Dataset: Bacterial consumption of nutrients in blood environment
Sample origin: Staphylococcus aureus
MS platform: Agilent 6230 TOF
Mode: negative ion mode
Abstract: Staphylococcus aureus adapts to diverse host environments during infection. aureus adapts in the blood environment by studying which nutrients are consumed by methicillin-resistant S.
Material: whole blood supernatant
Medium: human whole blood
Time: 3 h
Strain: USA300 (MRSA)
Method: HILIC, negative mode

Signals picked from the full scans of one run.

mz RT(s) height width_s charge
338.901 1201 6.9e3 25 -
482.861 1201 6.1e3 23 -
211.955 1202 8.9e3 8 -
566.850 1202 6.8e3 16 -
240.930 1203 9.3e3 27 -
352.913 1203 7.0e3 26 -
252.935 1203 7.0e3 20 -
454.854 1203 6.4e3 16 -
63.984 1204 8.2e3 13 -
342.992 1204 6.7e3 29 -
289.937 1205 8.3e3 6 -
452.858 1206 7.2e3 40 -
312.906 1206 6.7e3 8 -
196.951 1207 1.1e4 57 -
490.871 1207 6.9e3 14 -
362.881 1208 1.5e4 226 -
216.021 1208 6.7e3 63 -
366.920 1209 1.9e4 144 -
550.860 1209 8.4e3 55 -
424.891 1209 6.4e3 13 -
360.887 1209 6.2e3 15 -
111.865 1210 1.3e4 7 -
398.902 1210 8.0e3 88 -
290.937 1211 1.1e4 60 -
362.930 1211 9.1e3 16 -
1038.000 1211 8.5e3 13 -
322.919 1211 7.1e3 13 -
212.958 1212 1.3e4 34 -
352.917 1212 7.6e3 11 -
252.936 1212 6.5e3 8 -
484.873 1212 6.3e3 26 -
283.001 1212 6.2e3 78 -
472.890 1213 9.8e3 6 -
486.863 1213 6.4e3 15 -
240.933 1214 9.9e3 20 -
258.922 1215 7.8e3 14 -
466.877 1215 7.1e3 7 -
524.830 1216 6.4e3 27 -
460.870 1217 7.3e3 20 -
155.005 1221 3.5e4 57 -
190.933 1221 6.3e3 11 -
155.008 1222 3.2e4 14 -
212.959 1222 1.2e4 23 -
452.858 1222 7.0e3 64 -
152.984 1223 8.2e3 13 -
362.880 1225 1.5e4 4 -
211.958 1225 1.0e4 24 -
1038.001 1226 8.3e3 9 -
489.886 1227 6.4e3 37 -
500.855 1228 7.2e3 10 -
252.937 1228 7.0e3 12 -
76.958 1228 6.1e3 387 -
262.929 1229 9.8e3 107 -
236.948 1229 7.5e3 19 -
490.869 1230 6.8e3 19 -
338.896 1231 6.1e3 6 -
544.836 1232 7.1e3 41 -
252.934 1232 6.3e3 25 -
240.932 1233 9.8e3 24 -
436.876 1233 8.0e3 94 -
284.948 1233 7.5e3 11 -
98.971 1234 7.7e3 8 -
322.923 1234 7.4e3 41 -
195.936 1234 6.7e3 34 -
454.860 1234 6.3e3 19 -
90.135 1236 1.7e4 12 -
506.867 1236 8.6e3 71 -
462.850 1236 7.1e3 81 -
360.881 1236 6.9e3 8 -
111.854 1237 1.2e4 9 -
209.956 1238 1.7e4 6 -
289.941 1238 9.6e3 40 -
262.932 1238 8.7e3 7 -
460.868 1238 7.8e3 42 -
360.886 1238 6.1e3 13 -
111.862 1239 1.2e4 14 -
522.833 1240 8.6e3 69 -
424.889 1241 6.4e3 26 -
362.934 1242 8.7e3 12 -
205.960 1242 7.5e3 31 -
446.877 1242 6.5e3 15 -
90.127 1244 1.6e4 11 -
196.952 1244 1.1e4 16 -
444.884 1246 6.9e3 12 -
190.936 1246 6.4e3 25 -
175.963 1247 8.1e3 14 -
276.928 1247 7.2e3 7 -
484.872 1248 7.2e3 25 -
582.837 1248 6.4e3 25 -
400.898 1248 6.1e3 58 -
454.857 1249 8.0e3 10 -
486.872 1249 6.4e3 8 -
338.901 1250 7.1e3 38 -
258.925 1250 6.7e3 10 -
354.924 1251 8.1e3 19 -
500.853 1251 6.7e3 60 -
374.906 1252 7.6e3 73 -
212.956 1254 1.2e4 10 -
444.891 1254 8.5e3 41 -
352.916 1254 7.8e3 17 -
143.984 1254 6.2e3 118 -
276.924 1255 8.0e3 112 -
524.829 1255 7.0e3 32 -
470.866 1255 6.2e3 14 -
362.881 1256 1.6e4 75 -
240.933 1256 1.0e4 187 -
196.948 1257 9.8e3 18 -
544.840 1257 6.5e3 14 -
111.864 1258 1.3e4 16 -
294.893 1258 8.4e3 25 -
212.959 1259 1.2e4 8 -
262.929 1260 1.1e4 26 -
240.931 1261 9.1e3 9 -
490.868 1261 6.7e3 20 -
236.950 1262 8.0e3 39 -
486.869 1262 6.4e3 6 -
283.001 1263 6.4e3 39 -
209.959 1265 1.7e4 4 -
1038.001 1265 9.2e3 39 -
190.931 1265 6.2e3 10 -
362.887 1266 1.5e4 8 -
354.918 1266 7.5e3 13 -
351.929 1266 7.3e3 107 -
312.907 1267 7.8e3 126 -
582.839 1267 6.3e3 9 -
362.932 1269 8.7e3 25 -
190.935 1269 6.1e3 21 -
440.880 1270 1.0e4 122 -
424.888 1270 6.7e3 25 -
209.955 1271 1.8e4 10 -
528.840 1271 6.5e3 56 -
454.856 1271 6.3e3 18 -
252.934 1271 6.3e3 13 -
466.875 1272 7.3e3 84 -
294.948 1272 7.3e3 9 -
342.994 1272 6.3e3 47 -
482.864 1272 6.2e3 12 -
398.905 1273 7.2e3 33 -
460.870 1273 6.9e3 25 -
205.961 1275 8.2e3 17 -
322.923 1275 7.8e3 23 -
290.935 1276 9.3e3 8 -
474.875 1276 6.5e3 11 -
237.950 1276 6.2e3 76 -
294.894 1277 6.5e3 9 -
289.943 1278 8.7e3 15 -
550.858 1278 8.0e3 26 -
446.882 1278 7.8e3 29 -
90.136 1279 1.6e4 10 -
438.881 1279 1.0e4 322 -
211.960 1279 9.4e3 29 -
506.858 1279 6.8e3 10 -
456.862 1279 6.7e3 35 -
128.975 1280 1.3e4 12 -
211.955 1280 8.9e3 18 -
111.860 1281 1.2e4 23 -
422.859 1281 6.4e3 19 -
528.846 1282 6.5e3 26 -
306.925 1283 1.0e4 148 -
354.920 1283 7.7e3 14 -
454.860 1284 6.1e3 22 -
283.000 1284 6.1e3 9 -
530.825 1285 7.1e3 8 1
452.864 1285 6.4e3 11 -
212.959 1286 1.3e4 23 -
250.963 1286 1.2e4 312 -
290.940 1286 1.1e4 7 -
550.863 1286 8.5e3 14 -
231.955 1286 6.7e3 104 -
90.132 1287 1.5e4 12 -
352.917 1287 7.7e3 39 -
484.871 1287 7.1e3 48 -
234.916 1288 9.7e3 255 -
566.856 1288 8.2e3 122 -
122.975 1288 6.2e3 127 -
450.854 1288 6.1e3 34 -
209.958 1289 1.8e4 13 -
294.893 1289 7.0e3 7 -
400.894 1289 6.2e3 26 -
362.932 1291 9.8e3 9 -
460.862 1291 7.9e3 13 -
236.945 1291 6.6e3 11 -
472.889 1292 1.2e4 115 -
454.854 1292 7.7e3 14 -
452.857 1292 7.6e3 50 -
205.960 1293 8.0e3 43 -
486.866 1293 7.8e3 99 -
190.932 1293 6.8e3 42 -
155.004 1294 3.3e4 20 -
522.839 1294 7.0e3 8 -
490.868 1294 6.8e3 19 -
462.856 1294 6.6e3 15 -
262.929 1296 1.0e4 50 -
159.980 1296 8.9e3 8 -
322.923 1297 7.4e3 16 -
318.929 1297 6.5e3 30 -
368.899 1298 1.4e4 420 -
222.952 1298 6.2e3 20 -
111.866 1299 1.3e4 11 -
360.885 1299 7.1e3 78 -
